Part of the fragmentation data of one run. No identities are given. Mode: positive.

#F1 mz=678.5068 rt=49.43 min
**Very strong (>50%)** 623.5063
**Strong (15-50%)** 184.0478 567.4041
**Medium (4-15%)** 185.0327 607.5692

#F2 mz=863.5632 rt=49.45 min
**Very strong (>50%)** 603.6372 678.6928
**Strong (15-50%)** 581.4047 804.9373 845.6584
**Medium (4-15%)** 255.0861 510.4966 650.6141 662.7179 677.6819 765.4621 770.1956 803.8960 846.5692

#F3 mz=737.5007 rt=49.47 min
**Very strong (>50%)** 184.0733
**Strong (15-50%)** 340.3204 552.5054 596.4789
**Medium (4-15%)** 95.0847 134.1116 185.0774 186.0785 198.1494 384.6859 435.2474 639.4338
**Weak (<4%)** 116.1461 514.1160

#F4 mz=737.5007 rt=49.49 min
**Very strong (>50%)** 552.5948
**Strong (15-50%)** 596.5099
**Medium (4-15%)** 183.9762 551.5576 679.6740 719.6985
**Weak (<4%)** 198.1374 340.3137

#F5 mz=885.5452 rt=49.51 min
**Very strong (>50%)** 282.9792 625.5683
**Strong (15-50%)** 603.5757
**Medium (4-15%)** 643.6017

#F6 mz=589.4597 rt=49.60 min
**Very strong (>50%)** 531.5159 571.5762
**Strong (15-50%)** 339.3694
**Medium (4-15%)** 251.2902 313.2896 325.3504 388.4627 389.4815 529.6043 533.4705 544.5903 553.6630 570.7685 572.4458

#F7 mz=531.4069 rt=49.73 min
**Very strong (>50%)** 345.2105 513.4182
**Strong (15-50%)** 273.1661 291.1867
**Medium (4-15%)** 111.0340 185.1128 450.9155
**Weak (<4%)** 363.2356

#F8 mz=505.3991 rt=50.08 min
**Very strong (>50%)** 487.4314
**Strong (15-50%)** 447.4325 488.5155
**Medium (4-15%)** 266.2309 370.8283 445.4097 449.4234 459.7167 460.4640 463.3072 470.2853 477.5679 489.2818 496.5948

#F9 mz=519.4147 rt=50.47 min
**Very strong (>50%)** 501.4947
**Medium (4-15%)** 223.2478 265.2103 377.7096 407.3059 459.4561 461.5020 473.5627 474.4389 477.5643 483.5615 500.4066 502.6140 510.9590

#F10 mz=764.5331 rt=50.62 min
**Very strong (>50%)** 184.0731
**Strong (15-50%)** 579.5253 666.4576
**Medium (4-15%)** 185.0762 577.5178 578.5256
**Weak (<4%)** 95.0854 124.9997

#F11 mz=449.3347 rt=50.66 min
**Very strong (>50%)** 141.0801 142.1404 290.1807 291.1768 431.4985
**Strong (15-50%)** 85.0706 99.0776 289.1630 308.2899 309.2824 391.4312 433.1429
**Medium (4-15%)** 399.3733 432.4623

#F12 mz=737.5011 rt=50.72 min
**Very strong (>50%)** 639.5798
**Strong (15-50%)** 552.6306
**Medium (4-15%)** 184.0296 679.6683
**Weak (<4%)** 551.6951 678.6975

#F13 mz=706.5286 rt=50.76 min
**Very strong (>50%)** 184.0317
**Strong (15-50%)** 185.0109
**Medium (4-15%)** 186.0285

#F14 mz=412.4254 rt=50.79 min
**Very strong (>50%)** 301.1406
**Strong (15-50%)** 189.0158 300.3261 324.9864 370.4034
**Medium (4-15%)** 91.9461 97.1001 109.1005 122.9575 171.0060 192.9760 282.3163 394.4007
**Weak (<4%)** 248.2234

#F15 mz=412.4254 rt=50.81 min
**Very strong (>50%)** 300.3711 301.2153 394.4338
**Strong (15-50%)** 352.3719 395.4252
**Medium (4-15%)** 124.0925 153.1387 170.9698 189.0244 218.0522 286.3519 296.3527 377.4492 403.2049

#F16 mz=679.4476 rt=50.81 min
**Very strong (>50%)** 550.3159 606.3782
**Strong (15-50%)** 184.0732 549.3118 662.4409
**Medium (4-15%)** 185.0770 493.2488 494.2532 496.2683 552.3308 605.3747
**Weak (<4%)** 495.2651

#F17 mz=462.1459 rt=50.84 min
**Very strong (>50%)** 342.0175 360.0287
**Strong (15-50%)** 149.0448 341.0177 359.0279 430.0895
**Medium (4-15%)** 150.0440 223.0636 225.0444 226.0425
**Weak (<4%)** 167.0549 325.9877 343.9976

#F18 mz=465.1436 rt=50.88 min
**Very strong (>50%)** 343.0150 344.0155 362.0262
**Strong (15-50%)** 149.0449 150.0439 151.0415 342.0180 360.0284 361.0261
**Medium (4-15%)** 225.0462 226.0440 326.9839 327.9846 432.0846

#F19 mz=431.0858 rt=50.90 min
**Very strong (>50%)** 342.0634 343.0281
**Strong (15-50%)** 341.0779 361.0297
**Medium (4-15%)** 358.9922 360.0511

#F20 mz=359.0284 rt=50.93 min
**Very strong (>50%)** 317.1862 340.6705
**Strong (15-50%)** 137.0252 153.1562 233.1685 289.1260 293.3267 301.0822 303.1827 316.3076 330.3625 341.3521 342.1076
**Medium (4-15%)** 259.2471

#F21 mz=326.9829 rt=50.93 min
**Very strong (>50%)** 326.9843
**Weak (<4%)** 310.9628

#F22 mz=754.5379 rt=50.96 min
**Very strong (>50%)** 183.9735
**Strong (15-50%)** 694.5347 695.5299
**Weak (<4%)** 570.4960 693.5227

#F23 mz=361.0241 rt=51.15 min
**Very strong (>50%)** 325.2134 343.2885
**Strong (15-50%)** 132.1655 165.2010 237.2325 259.2346 269.2690 271.2095 277.2781 287.2010 301.1788 305.3243 319.2740 352.6590

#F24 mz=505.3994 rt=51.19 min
**Very strong (>50%)** 487.4435
**Strong (15-50%)** 488.4677
**Medium (4-15%)** 165.1778 235.2690 337.3148 393.2539 445.4537 469.6635 473.5004 477.4108 489.2688 497.0380
**Weak (<4%)** 446.8897 498.5169

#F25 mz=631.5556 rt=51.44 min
**Very strong (>50%)** 345.3562 346.3620
**Strong (15-50%)** 163.1678 267.2508 268.2729 272.3179 289.2855 347.3274 556.7122
**Medium (4-15%)** 175.1936 271.2379 342.3751 574.6671 613.7720

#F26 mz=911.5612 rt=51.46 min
**Very strong (>50%)** 283.0016 651.6511
**Strong (15-50%)** 629.6505
**Medium (4-15%)** 669.6425

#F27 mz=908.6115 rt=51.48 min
**Very strong (>50%)** 603.7643 629.8390 649.5701 832.9703 850.7068 891.6882
**Strong (15-50%)** 283.2220 355.0991 501.3948 627.8023 650.9592 814.7166 889.9553 899.6518

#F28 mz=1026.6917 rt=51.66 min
**Very strong (>50%)** 540.6549
**Strong (15-50%)** 522.6633 702.6995 864.0753 864.8018
**Medium (4-15%)** 539.4644 588.5967 605.4975 701.6385 711.5930 933.1881 941.7191 968.9797 1008.8135

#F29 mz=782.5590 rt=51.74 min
**Very strong (>50%)** 184.0093
**Strong (15-50%)** 185.1134 723.7305
**Medium (4-15%)** 186.0637 599.6539 628.7598 765.6735

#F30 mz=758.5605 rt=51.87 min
**Very strong (>50%)** 184.0241
**Strong (15-50%)** 184.9980
**Medium (4-15%)** 186.0918 604.6802
**Weak (<4%)** 699.6970

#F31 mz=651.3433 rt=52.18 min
**Very strong (>50%)** 295.3274 634.2872
**Strong (15-50%)** 322.0403
**Medium (4-15%)** 277.2737 632.7501

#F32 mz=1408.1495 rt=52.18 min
**Very strong (>50%)** 184.0733
**Strong (15-50%)** 124.9997
**Medium (4-15%)** 98.9839 185.0768

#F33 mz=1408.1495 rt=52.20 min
**Very strong (>50%)** 703.7661 704.7115 886.8457 887.8054
**Strong (15-50%)** 705.6884 888.7743
**Medium (4-15%)** 718.7365
**Weak (<4%)** 685.7177 686.7274 717.7353

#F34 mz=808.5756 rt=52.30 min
**Very strong (>50%)** 184.0207
**Strong (15-50%)** 185.0103
**Medium (4-15%)** 749.6530
**Weak (<4%)** 186.0479

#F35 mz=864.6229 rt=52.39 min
**Very strong (>50%)** 679.6191 806.6121
**Strong (15-50%)** 540.6323 805.7320 846.6911
**Medium (4-15%)** 184.0939 236.0591 733.6754 749.7400 779.6736 804.8635 847.7577
**Weak (<4%)** 681.4808 702.8414

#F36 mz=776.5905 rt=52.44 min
**Very strong (>50%)** 591.6298
**Medium (4-15%)** 184.0113 635.6021 718.6378
**Weak (<4%)** 717.5823

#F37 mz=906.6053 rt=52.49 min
**Very strong (>50%)** 848.6845 888.9000 889.7925
**Strong (15-50%)** 298.0742 355.1451 356.2293 460.4354 520.4496 577.5341 830.6025 846.6646 861.8598 871.7163
**Medium (4-15%)** 629.8978

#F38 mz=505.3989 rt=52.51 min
**Very strong (>50%)** 487.5097
**Strong (15-50%)** 449.4064
**Medium (4-15%)** 265.3111 271.3011 389.4742 431.3896 435.3831 445.4638 459.5418 463.3945 469.5565 486.7458 488.5197 497.0854

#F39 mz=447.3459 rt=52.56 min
**Very strong (>50%)** 141.0630 289.1342
**Strong (15-50%)** 85.0761 99.0763 307.2100
**Medium (4-15%)** 148.9914 431.1391

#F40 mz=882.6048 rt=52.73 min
**Very strong (>50%)** 184.1794 622.6563 668.8802 739.9240 788.2260 795.7262 806.3274 822.9777 824.8837 848.1837 848.8586 863.9827 864.8762
**Strong (15-50%)** 824.0734

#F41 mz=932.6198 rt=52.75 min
**Very strong (>50%)** 287.0638 872.6707
**Strong (15-50%)** 627.4254 655.6573 657.7366 666.4148 690.7202 755.6966 770.5128 834.7060 869.7097 874.7560 897.5807 915.4644

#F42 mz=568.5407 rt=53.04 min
**Very strong (>50%)** 523.5399 550.5637 551.5018
**Strong (15-50%)** 451.7553 510.5874 511.3542 513.4514 533.6464
**Medium (4-15%)** 354.0614 429.4246 491.5311 505.6642 508.6730 512.4673

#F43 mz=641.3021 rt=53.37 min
**Very strong (>50%)** 267.2424 624.2524
**Strong (15-50%)** 340.0558
**Medium (4-15%)** 622.6428
**Weak (<4%)** 249.2999

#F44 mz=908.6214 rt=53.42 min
**Very strong (>50%)** 584.7137 649.7230 725.7708 821.6847 848.7507 849.6844 850.6779 890.6299 891.6935
**Strong (15-50%)** 287.0080 389.1098 707.7455 785.7392 823.9218

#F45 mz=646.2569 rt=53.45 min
**Very strong (>50%)** 628.5820 629.3584
**Strong (15-50%)** 187.1852 243.1596 269.2625 286.2980 342.2281 360.3540 361.2747 618.4211 627.5887
**Medium (4-15%)** 192.2403 364.3344 376.3945

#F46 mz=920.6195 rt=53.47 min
**Very strong (>50%)** 789.6512 860.7867 861.7537
**Strong (15-50%)** 287.1476 602.6523 735.6421 737.7841 758.6566 778.7203 858.6849 877.0211 902.0676 903.0121 903.8463

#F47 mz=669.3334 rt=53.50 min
**Very strong (>50%)** 146.9817
**Strong (15-50%)** 523.4713 545.4545
**Medium (4-15%)** 95.0848 179.2026 180.1201 228.8356 291.9821 338.7891 358.7103 555.4667 577.6595
**Weak (<4%)** 378.0620 431.2330

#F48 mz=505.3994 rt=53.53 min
**Very strong (>50%)** 487.4015
**Strong (15-50%)** 488.3928
**Medium (4-15%)** 381.8776 407.4803 421.7509 431.4979 435.5223 447.5355 449.5293 459.5324 469.5648 477.5845 496.7702 497.4569

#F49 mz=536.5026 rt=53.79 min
**Very strong (>50%)** 518.5273 519.2099
**Strong (15-50%)** 503.0925
**Medium (4-15%)** 281.0387 299.0457 491.4325 504.1352 520.1438

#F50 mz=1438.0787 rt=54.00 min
**Very strong (>50%)** 706.6959 732.6757
**Strong (15-50%)** 705.7838 915.7383
**Medium (4-15%)** 720.6964 733.6558 746.7045 916.7565 1379.1979
**Weak (<4%)** 889.7515

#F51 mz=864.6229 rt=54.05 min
**Very strong (>50%)** 679.6628 733.7841
**Strong (15-50%)** 732.7892
**Medium (4-15%)** 805.6976 806.7137

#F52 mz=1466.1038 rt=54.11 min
**Very strong (>50%)** 732.6168 733.6263 734.6078
**Medium (4-15%)** 746.6636 747.6427 748.6407 916.6868 1407.0906
**Weak (<4%)** 917.7373

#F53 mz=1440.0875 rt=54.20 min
**Very strong (>50%)** 706.7103 707.6910 732.7270 733.7172
**Strong (15-50%)** 708.6766 734.7070 916.7917
**Medium (4-15%)** 720.7232 721.7245 746.7244 747.7528 915.7509 917.7986 1380.1819

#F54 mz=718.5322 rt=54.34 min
**Very strong (>50%)** 184.0530 577.6569
**Strong (15-50%)** 576.6724
**Medium (4-15%)** 185.0491 575.6631 700.8219
**Weak (<4%)** 699.7325

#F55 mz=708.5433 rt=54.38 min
**Very strong (>50%)** 184.0731
**Strong (15-50%)** 185.0768
**Medium (4-15%)** 186.0775

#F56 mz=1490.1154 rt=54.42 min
**Very strong (>50%)** 732.6693 758.6498
**Medium (4-15%)** 746.6908 772.7082 915.7167 941.7919 1431.1986

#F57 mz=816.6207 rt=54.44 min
**Very strong (>50%)** 631.6344
**Medium (4-15%)** 183.9756 630.8107 675.6227 757.6329 758.6412
**Weak (<4%)** 718.5903 798.8270

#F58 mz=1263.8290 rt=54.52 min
**Very strong (>50%)** 972.8865 1246.2697
**Strong (15-50%)** 632.7419 954.9760 957.0206 970.1180 971.5541 1058.9719
**Medium (4-15%)** 549.5482 631.6344 955.9407 1087.5637 1097.1565 1173.9478

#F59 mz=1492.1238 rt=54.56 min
**Very strong (>50%)** 732.6145 733.6360 758.6647 759.6509 760.6246
**Strong (15-50%)** 734.6479
**Medium (4-15%)** 746.6617 747.6230 748.6246 772.6464 773.6605 774.6996 942.6760 1433.1211

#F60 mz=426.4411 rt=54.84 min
**Very strong (>50%)** 408.4534 409.4159
**Strong (15-50%)** 366.3796 418.3278
**Medium (4-15%)** 102.1387 153.1051 164.9197 169.0811 268.2548 272.2875 317.1392 352.3775 380.3610 381.3040

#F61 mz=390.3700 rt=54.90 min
**Very strong (>50%)** 292.2999
**Strong (15-50%)** 390.3707
**Medium (4-15%)** 162.1412 221.7446 289.8864 291.7382 294.8427 302.0429 330.9628 345.0584 377.2704

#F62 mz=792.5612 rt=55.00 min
**Very strong (>50%)** 184.0732
**Strong (15-50%)** 607.5571
**Medium (4-15%)** 651.5326
**Weak (<4%)** 95.0851 124.9996 264.2684 606.5520

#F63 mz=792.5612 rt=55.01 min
**Very strong (>50%)** 607.6595
**Strong (15-50%)** 606.6757 651.6393
**Medium (4-15%)** 184.0071 605.6721
**Weak (<4%)** 734.7458

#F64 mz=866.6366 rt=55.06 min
**Very strong (>50%)** 681.7562 808.7781
**Medium (4-15%)** 184.0995 683.6055 735.8085 781.7603 807.7406
**Weak (<4%)** 725.8024 734.7220 849.8354

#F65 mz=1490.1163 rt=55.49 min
**Very strong (>50%)** 732.7203 758.7240
**Strong (15-50%)** 772.7367
**Medium (4-15%)** 746.7152 915.7809 941.8923 1431.2242

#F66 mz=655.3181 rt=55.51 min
**Very strong (>50%)** 281.2961 637.8201 638.4695
**Strong (15-50%)** 263.2440 340.0224 369.4091 636.8436
**Medium (4-15%)** 197.1758 341.3684 371.2969 595.5446 597.7447 599.5845 619.4875

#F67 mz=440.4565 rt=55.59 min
**Very strong (>50%)** 383.3845 392.6570 395.4325 398.2380 405.4594 412.4910 424.2234
**Strong (15-50%)** 219.1931 235.0708 254.2841 341.3344 352.4371 364.4179 396.6846

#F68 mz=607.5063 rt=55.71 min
**Very strong (>50%)** 495.2648
**Strong (15-50%)** 439.2024 551.3277
**Medium (4-15%)** 95.0852 279.2677

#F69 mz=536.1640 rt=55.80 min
**Very strong (>50%)** 149.0450 281.0512 299.0619 415.0371
**Strong (15-50%)** 221.0846 341.0180 344.9768
**Medium (4-15%)** 147.0659 167.0556 223.0639 282.0515 326.9661 359.0288 416.0377

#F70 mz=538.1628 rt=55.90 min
**Very strong (>50%)** 149.0447 281.0509 283.0482 299.0614 301.0588 417.0345
**Strong (15-50%)** 147.0655 151.0415 221.0841 282.0513 300.0618 343.0152 346.9737 361.0257

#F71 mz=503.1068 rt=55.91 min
**Very strong (>50%)** 149.0448 281.0511 299.0617 415.0366
**Strong (15-50%)** 147.0656 167.0554 221.0844 326.9658 341.0176 344.9764 359.0286
**Medium (4-15%)** 239.0951
**Weak (<4%)** 264.2686

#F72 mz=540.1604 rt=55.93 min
**Very strong (>50%)** 149.0448 151.0414 283.0482 301.0589
**Strong (15-50%)** 281.0509 282.0512 284.0490 285.0452 299.0614 302.0596 303.0566 346.9736 348.9720 419.0321

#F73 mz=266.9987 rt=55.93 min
**Very strong (>50%)** 224.9788
**Strong (15-50%)** 223.9780
**Medium (4-15%)** 250.9974
**Weak (<4%)** 168.0655 178.0701

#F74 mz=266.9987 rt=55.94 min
**Very strong (>50%)** 231.2208 249.2509
**Strong (15-50%)** 207.2225 239.1456 255.1538
**Medium (4-15%)** 111.0520 127.1125 165.2053 169.1289 193.1548 203.1910 206.0939 209.0188 258.8622

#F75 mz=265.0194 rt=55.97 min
**Very strong (>50%)** 247.2899
**Strong (15-50%)** 96.9399 126.9910 132.0599 133.0096 136.9561 150.9011 163.1089 167.1077 192.1291 206.1447 209.2357 219.2461 236.2476

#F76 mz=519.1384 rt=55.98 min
**Very strong (>50%)** 149.0447 281.0510 299.0614
**Strong (15-50%)** 326.9659 344.9760
**Medium (4-15%)** 147.0654 167.0552 221.0844 223.0633 225.0430 239.0955 341.0170 359.0291 415.0338

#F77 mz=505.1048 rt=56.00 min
**Very strong (>50%)** 149.0448 417.0346
**Strong (15-50%)** 147.0655 151.0415 167.0556 221.0842 281.0511 282.0515 283.0483 299.0619 300.0619 301.0592 328.9625 346.9739

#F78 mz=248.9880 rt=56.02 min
**Very strong (>50%)** 132.0172
**Strong (15-50%)** 118.0414
**Medium (4-15%)** 161.0824 187.2249 238.9606
**Weak (<4%)** 132.9662 149.0000 189.1257 213.0990 231.1894 232.1796

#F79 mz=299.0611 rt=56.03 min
**Very strong (>50%)** 281.2334 283.1379
**Strong (15-50%)** 209.1777 215.1973 263.0248 264.3314 282.2398
**Medium (4-15%)** 151.0610 199.2532 210.0111 211.1152 233.2131 257.0356 270.1315

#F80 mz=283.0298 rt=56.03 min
**Very strong (>50%)** 265.3227
**Strong (15-50%)** 89.0930 133.0816 266.2929 267.0985
**Medium (4-15%)** 139.0676 165.1396 171.1199 181.0842 236.1799 248.2862 264.1831 269.0841
**Weak (<4%)** 251.1140

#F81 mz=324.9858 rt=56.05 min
**Very strong (>50%)** 324.9863
**Weak (<4%)** 264.9870 265.9893 309.9633

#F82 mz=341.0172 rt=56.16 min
**Very strong (>50%)** 325.0236 326.1349
**Strong (15-50%)** 95.0726 149.1838 308.3637 323.2891
**Medium (4-15%)** 109.0849 111.0806 117.0716 263.2470 266.3336 299.2993 305.3213 305.9998

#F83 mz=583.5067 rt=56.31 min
**Very strong (>50%)** 279.2870
**Strong (15-50%)** 269.2406 285.3012 491.5555 527.4854 565.6180
**Medium (4-15%)** 203.1743 267.2590 271.3116 277.3458 327.3958 525.6481 547.6727
**Weak (<4%)** 135.0437

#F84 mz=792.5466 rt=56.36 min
**Very strong (>50%)** 651.6409
**Strong (15-50%)** 607.6863
**Medium (4-15%)** 184.0093 606.6872

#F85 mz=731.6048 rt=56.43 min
**Very strong (>50%)** 184.0183
**Strong (15-50%)** 590.6346
**Medium (4-15%)** 713.7223
**Weak (<4%)** 589.8151

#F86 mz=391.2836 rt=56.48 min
**Very strong (>50%)** 293.3029 391.2795
**Strong (15-50%)** 292.2997
**Medium (4-15%)** 149.0233

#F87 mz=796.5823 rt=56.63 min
**Very strong (>50%)** 184.0032 736.6240
**Strong (15-50%)** 737.5881
**Medium (4-15%)** 612.6360 655.7252 735.6226 753.5629
**Weak (<4%)** 613.5838

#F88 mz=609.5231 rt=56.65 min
**Very strong (>50%)** 279.2551 305.2674 591.6009
**Strong (15-50%)** 269.1374 285.1820 287.2863 355.0723 517.5716
**Medium (4-15%)** 267.2411 311.2846 535.6008 551.5121 573.6771 592.6119

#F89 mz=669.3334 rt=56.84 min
**Very strong (>50%)** 295.3085 652.2614
**Strong (15-50%)** 340.0537
**Medium (4-15%)** 277.2959
**Weak (<4%)** 650.1354

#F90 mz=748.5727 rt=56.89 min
**Very strong (>50%)** 184.0008
**Strong (15-50%)** 184.9869 705.6108
**Medium (4-15%)** 186.0342 364.3094 385.3054 624.5987
**Weak (<4%)** 607.6216 704.6099 730.7511

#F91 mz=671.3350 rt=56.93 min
**Very strong (>50%)** 654.2480
**Strong (15-50%)** 295.2809 296.2701 297.2659
**Medium (4-15%)** 277.2920 340.0816 341.0373 342.0379

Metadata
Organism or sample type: Homo sapiens
Acquired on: LTQ Orbitrap Velos
Preparation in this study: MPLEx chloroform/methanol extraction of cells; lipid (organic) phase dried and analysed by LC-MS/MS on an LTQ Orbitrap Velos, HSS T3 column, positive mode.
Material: primary lung fibroblasts
Treatment: icMERS-CoV infection
Time: 48 h
Method: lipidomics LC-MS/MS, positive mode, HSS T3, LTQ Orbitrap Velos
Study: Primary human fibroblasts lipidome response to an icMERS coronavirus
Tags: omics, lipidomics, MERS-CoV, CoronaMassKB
